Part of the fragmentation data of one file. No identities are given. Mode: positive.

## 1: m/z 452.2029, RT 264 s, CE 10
(151.0389 2) (159.1323 1) (178.2247 2) (241.1066 4) (254.2539 1) (258.2060 1) (259.1175 5) (276.0375 4) (294.0486 6) (301.7709 1) (310.9157 1) (348.0588 4) (363.1255 1) (381.1118 1) (390.0679 1) (392.0493 1) (434.0565 1) (452.2027 100)

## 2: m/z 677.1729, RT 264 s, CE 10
(350.0815 100)

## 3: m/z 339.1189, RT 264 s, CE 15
(156.0769 4) (162.0553 8) (163.0587 8) (163.0869 100) (164.0708 11) (259.0065 4) (277.0168 7) (339.1189 82)

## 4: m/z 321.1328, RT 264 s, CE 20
(68.0208 4) (150.1714 3) (159.1673 4) (207.0293 7) (213.0070 4) (233.0698 4) (234.0082 5) (236.7307 3) (237.2813 3) (239.0224 7) (243.0188 5) (244.0166 4) (252.0189 9) (258.0648 3) (278.0002 4) (303.0188 7) (305.9685 6) (321.1315 100)

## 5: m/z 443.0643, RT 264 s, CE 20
(178.2279 19) (187.0031 45) (195.0079 10) (205.0136 27) (213.0195 8) (214.9979 44) (233.0086 100) (247.0250 11) (251.0183 10) (267.0302 12) (267.1210 8) (274.0973 12) (275.0193 68) (285.0406 36) (293.0301 13) (323.0089 12) (341.0190 15) (402.0008 31)

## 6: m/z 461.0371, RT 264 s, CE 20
(204.9762 9) (207.0164 9) (241.0123 5) (267.0653 7) (274.9819 6) (285.0023 12) (292.9920 51) (303.0135 20) (311.0027 7) (315.0022 7) (320.9919 8) (339.0017 9) (355.0352 6) (373.0463 5) (401.0021 100) (401.0365 7) (403.3870 5) (419.0128 9)

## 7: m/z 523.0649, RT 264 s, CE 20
(136.0747 4) (165.0532 7) (182.0797 100) (216.0308 14) (262.0358 61)

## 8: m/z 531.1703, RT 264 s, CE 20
(178.2253 5) (186.0765 3) (204.0867 10) (277.0797 100) (375.0082 13)

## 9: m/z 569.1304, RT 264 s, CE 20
(54.9940 5) (112.9876 5) (158.8633 5) (181.7837 5) (211.8284 5) (256.0587 3) (271.7698 3) (275.0048 5) (318.9236 5) (332.9329 5) (366.0548 23) (384.0628 8) (411.2866 5) (418.0673 9) (449.0864 5) (491.8286 5) (544.1336 5) (569.1306 100)

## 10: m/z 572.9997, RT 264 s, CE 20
(151.0392 25) (163.0614 24) (263.0002 26) (282.9909 12) (295.1042 29) (306.9900 14) (317.0114 36) (318.9901 31) (324.9470 16) (325.0010 47) (337.0012 24) (378.9571 48) (380.9907 18) (396.9660 31) (399.0014 100) (399.0646 23) (404.9559 39) (414.9784 23)

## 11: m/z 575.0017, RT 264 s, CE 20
(151.0393 7) (232.9595 7) (246.9902 8) (250.9702 5) (265.0007 9) (308.9909 14) (319.0111 21) (320.9907 21) (327.0012 29) (339.0014 13) (382.9911 23) (388.9476 9) (398.9696 8) (401.0019 100) (406.9582 47) (416.9800 7) (419.0118 13) (424.9685 21)

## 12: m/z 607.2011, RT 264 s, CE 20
(178.2269 6) (217.1050 100)

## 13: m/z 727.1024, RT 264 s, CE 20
(214.9860 8) (218.9699 9) (232.9970 8) (285.0278 10) (318.9975 8) (323.0081 20) (330.9974 18) (341.0182 38) (349.0093 7) (365.0180 12) (373.0086 17) (383.0289 70) (391.0177 28) (401.0395 100) (419.0513 6) (469.0282 16) (541.0508 7) (551.0714 22)

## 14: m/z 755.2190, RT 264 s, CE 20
(178.2278 4) (182.0275 5) (225.0692 4) (271.0752 100) (337.0865 4) (363.1015 5) (447.1071 19) (609.1611 6)

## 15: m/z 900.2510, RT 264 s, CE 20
(218.9700 4) (271.0749 100) (274.0923 13) (292.1036 5) (447.1071 25) (609.1609 5)

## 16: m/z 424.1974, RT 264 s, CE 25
(248.1649 53) (424.1972 100)

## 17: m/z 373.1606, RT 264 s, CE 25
(60.0440 5) (136.0390 8) (152.0703 100) (153.0736 11) (154.0496 5) (154.0860 5) (179.0530 4) (196.0342 18) (197.0378 14) (198.0761 5) (198.1123 6) (198.1234 7) (206.9976 9) (221.0030 10) (222.0063 7) (225.0080 5) (328.1024 7) (356.0455 5)

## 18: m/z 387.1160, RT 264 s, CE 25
(202.1071 100) (203.1107 7)

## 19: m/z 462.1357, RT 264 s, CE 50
(112.0504 100) (154.0610 21)

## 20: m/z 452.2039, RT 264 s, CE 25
(81.0503 2) (90.0778 2) (132.0844 3) (216.1382 11) (223.0967 6) (241.1066 4) (275.1085 4) (276.0374 8) (276.0567 4) (276.0844 5) (276.1237 4) (276.1708 43) (294.0483 7) (369.0321 3) (383.2361 2) (392.1697 3) (452.2029 100)

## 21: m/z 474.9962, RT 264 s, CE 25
(194.9243 14) (207.9916 19) (226.0020 96) (244.0127 34) (254.9244 27) (272.9351 22) (289.0494 11) (298.1548 12) (299.0528 10) (305.9589 20) (307.0598 27) (323.9697 30) (333.0389 10) (334.9361 16) (377.0290 100) (377.8890 14) (378.0326 13) (395.0392 13)

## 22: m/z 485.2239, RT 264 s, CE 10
(59.9430 1) (83.0218 1) (92.9054 1) (116.0709 3) (178.2280 3) (286.1396 5) (310.9406 2) (328.9499 4) (329.1295 1) (378.2678 2) (404.9819 12) (427.6932 2) (447.1927 1) (453.7914 1) (461.9817 1) (476.2185 3) (485.2234 100)

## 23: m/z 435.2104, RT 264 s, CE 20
(86.0601 5) (157.0971 11) (178.2257 4) (185.0921 13) (189.0869 5) (243.0535 5) (261.0643 13) (277.0789 6) (341.1695 7) (375.0054 8) (375.0425 5) (393.0165 6) (397.6942 4) (398.1943 4) (399.6907 100) (400.1922 39) (435.2099 57)

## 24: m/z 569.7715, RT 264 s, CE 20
(189.0869 15) (219.8810 4) (313.6877 4) (320.0968 5) (361.0709 4) (375.0868 6) (378.0163 5) (423.0708 11) (424.0753 4) (448.0775 7) (449.0763 6) (467.0843 4) (490.1471 4) (510.0607 10) (521.0492 4) (528.0711 9) (551.1169 6) (569.7709 100)

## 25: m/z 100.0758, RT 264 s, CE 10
(98.0240 1) (100.0759 100)

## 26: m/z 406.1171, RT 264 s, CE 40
(61.0398 5) (120.0445 5) (166.0864 100) (343.1262 7)

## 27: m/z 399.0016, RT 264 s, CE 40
(70.0652 3) (84.0808 3) (128.9635 6) (151.0391 100) (196.9899 8) (208.9537 6) (222.9689 11) (223.9999 3) (243.0043 4) (249.9562 5) (258.9908 3) (261.9566 4) (264.9796 15) (267.0046 4) (275.0006 4) (276.9787 7) (285.0147 8) (355.0755 3)

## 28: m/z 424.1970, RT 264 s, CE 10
(424.1967 100)

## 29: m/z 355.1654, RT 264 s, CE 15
(355.1652 100)

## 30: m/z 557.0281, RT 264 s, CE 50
(56.9650 35) (144.9810 25) (148.9913 26) (151.0390 12) (152.9860 17) (162.9918 17) (167.0017 86) (169.0176 20) (170.9966 67) (185.0123 100) (187.0279 10) (189.0073 68) (225.0073 21) (230.9636 51) (243.0178 78) (248.9740 80) (261.0281 28) (266.9849 11)

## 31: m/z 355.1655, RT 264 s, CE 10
(355.1653 100)

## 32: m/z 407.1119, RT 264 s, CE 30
(107.0473 100) (108.0507 4)

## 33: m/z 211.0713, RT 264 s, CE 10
(165.0657 1) (211.0713 100)

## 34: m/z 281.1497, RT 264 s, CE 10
(280.1664 1) (281.0222 3) (281.1128 2) (281.1497 100)

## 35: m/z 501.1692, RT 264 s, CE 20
(247.1290 3) (298.0898 2) (429.0572 1) (429.1482 1) (501.1694 100)

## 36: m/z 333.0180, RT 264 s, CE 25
(116.9974 5) (135.0080 3) (158.9840 3) (167.0019 6) (168.9931 7) (185.0125 7) (187.0040 12) (209.0237 9) (211.0393 7) (211.9993 14) (212.9532 9) (227.0343 8) (230.9638 90) (248.9744 100) (266.9849 6) (272.9857 41) (290.9964 42) (309.0070 8)

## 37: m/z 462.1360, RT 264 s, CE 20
(112.0507 5) (154.0613 100)

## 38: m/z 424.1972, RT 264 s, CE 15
(248.1289 1) (248.1648 3) (424.1970 100)

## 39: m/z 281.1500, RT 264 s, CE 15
(172.0970 1) (281.1499 100)

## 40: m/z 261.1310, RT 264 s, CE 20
(261.1311 100)

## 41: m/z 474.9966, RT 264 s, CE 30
(182.0121 12) (200.0227 6) (207.9913 22) (226.0019 100) (227.0054 5) (244.0125 35) (289.0493 9) (305.9588 5) (307.0599 20) (323.9695 7) (333.0391 5) (377.0291 22)

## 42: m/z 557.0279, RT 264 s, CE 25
(170.9967 53) (189.0073 51) (230.9637 72) (232.9972 15) (248.9744 100) (250.9536 20) (266.9849 17) (268.9643 18) (308.9744 17) (323.0076 18) (326.9848 33) (341.0184 28) (344.9955 28) (388.9853 43) (399.0060 24) (406.9958 29) (417.0166 12) (557.0278 13)

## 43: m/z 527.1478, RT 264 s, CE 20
(162.0221 11) (170.0810 5) (177.0330 4) (188.0920 6) (193.9940 3) (202.1186 6) (211.0205 4) (237.0363 17) (311.0552 4) (340.0634 100) (406.0739 4) (452.1163 3) (467.0433 6) (527.1481 45)

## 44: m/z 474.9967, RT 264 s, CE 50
(56.9640 3) (83.9750 10) (101.9855 5) (182.0119 100) (183.0154 4) (200.0225 51) (207.9912 11) (226.0018 57) (244.0124 23)

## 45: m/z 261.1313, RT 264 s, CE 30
(84.0810 2) (86.0967 1) (107.0493 1) (183.0471 1) (200.9922 1) (217.1050 1) (217.1170 1) (243.1015 2) (243.1162 1) (261.1314 100)

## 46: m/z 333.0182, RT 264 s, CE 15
(158.9841 3) (211.9991 9) (230.9638 10) (248.9744 11) (272.9857 67) (290.9963 100) (291.9563 14) (309.0069 26) (309.9669 5) (333.0185 9)

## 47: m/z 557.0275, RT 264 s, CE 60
(56.9649 53) (144.9811 21) (148.9912 18) (151.0067 10) (151.0391 9) (152.9858 10) (162.9914 20) (167.0017 87) (169.0174 34) (170.9966 36) (185.0122 100) (187.0279 17) (189.0071 39) (225.0068 18) (230.9635 19) (243.0176 71) (248.9740 25) (261.0282 26)

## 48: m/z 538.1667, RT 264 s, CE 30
(152.0697 13) (165.0649 4) (211.0705 100) (212.0742 5) (223.9996 3)

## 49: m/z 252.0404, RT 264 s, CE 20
(86.0967 3) (104.1071 3) (149.9725 6) (161.9723 4) (163.9880 23) (167.9955 5) (177.9672 14) (179.9830 7) (181.9986 31) (193.0975 23) (195.9779 3) (205.9986 13) (206.1176 3) (208.0142 62) (226.0253 3) (234.0073 5) (250.0246 10) (252.0405 100)

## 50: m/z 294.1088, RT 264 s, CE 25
(114.0665 100) (162.9914 3) (167.0018 6) (177.9783 4) (185.0124 5) (205.9732 4) (230.9639 10) (243.0179 5) (248.9745 18) (252.9916 3) (266.9850 6) (271.0606 10) (289.0710 8) (294.1102 10)

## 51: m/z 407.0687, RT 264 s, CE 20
(120.0447 6) (233.0700 63) (251.0344 5) (251.0805 60) (269.0450 8) (313.0262 2) (407.0688 100)

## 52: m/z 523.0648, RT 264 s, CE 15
(165.0533 3) (182.0797 100) (216.0308 4) (262.0358 46)

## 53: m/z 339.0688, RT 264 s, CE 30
(84.0806 4) (162.0548 100) (163.0365 13) (163.0581 16) (168.9820 4) (181.0105 15) (196.8683 5) (196.9769 36) (197.9848 89) (199.0212 41) (214.9876 16) (215.9952 5) (217.0495 6) (235.0601 5) (241.9746 9) (339.0683 3)

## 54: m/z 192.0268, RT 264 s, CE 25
(55.9337 97) (56.9640 30) (101.0785 34) (106.9659 32) (112.0389 69) (114.9711 38) (124.9766 51) (132.0110 62) (140.9868 51) (145.1008 37) (146.0597 40) (149.9720 68) (150.0071 43) (163.0864 42) (166.9986 33) (167.9824 100) (168.9819 59) (192.0260 45)

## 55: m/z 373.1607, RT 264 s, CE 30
(60.0441 5) (104.9920 4) (134.0598 5) (136.0390 9) (137.0422 5) (152.0703 100) (153.0736 10) (154.0858 4) (178.0497 5) (196.0343 23) (197.0377 21) (198.0758 5) (198.1124 5) (206.9977 14) (221.0031 7) (222.0066 4) (225.0081 8) (314.0352 5)

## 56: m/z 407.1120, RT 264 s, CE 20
(107.0474 100) (108.0507 4) (283.0804 5)

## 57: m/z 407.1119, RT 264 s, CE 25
(107.0474 100) (108.0507 4)

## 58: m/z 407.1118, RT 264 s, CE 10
(107.0474 74) (171.0459 26) (283.0804 36) (327.0064 3) (347.0789 100) (348.0822 9) (364.9962 4) (365.9912 9) (383.8522 3) (407.1120 9)

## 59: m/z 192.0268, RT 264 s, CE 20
(55.9337 19) (100.0752 8) (101.0786 11) (112.0389 17) (114.9711 12) (132.0111 19) (140.9869 19) (145.1009 9) (146.0598 8) (148.9879 10) (149.9720 20) (150.0071 10) (163.0863 8) (166.9987 10) (167.9826 37) (168.9820 32) (172.9426 8) (192.0266 100)

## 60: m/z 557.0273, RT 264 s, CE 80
(56.9649 100) (84.9597 9) (116.9856 7) (128.9858 8) (144.9808 18) (148.9909 10) (151.0066 13) (162.9915 14) (165.9937 14) (167.0016 61) (169.0172 51) (170.9966 11) (184.0044 21) (185.0122 63) (187.0278 29) (227.9941 10) (243.0176 24) (261.0281 8)

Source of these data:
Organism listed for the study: Homo sapiens
Dataset: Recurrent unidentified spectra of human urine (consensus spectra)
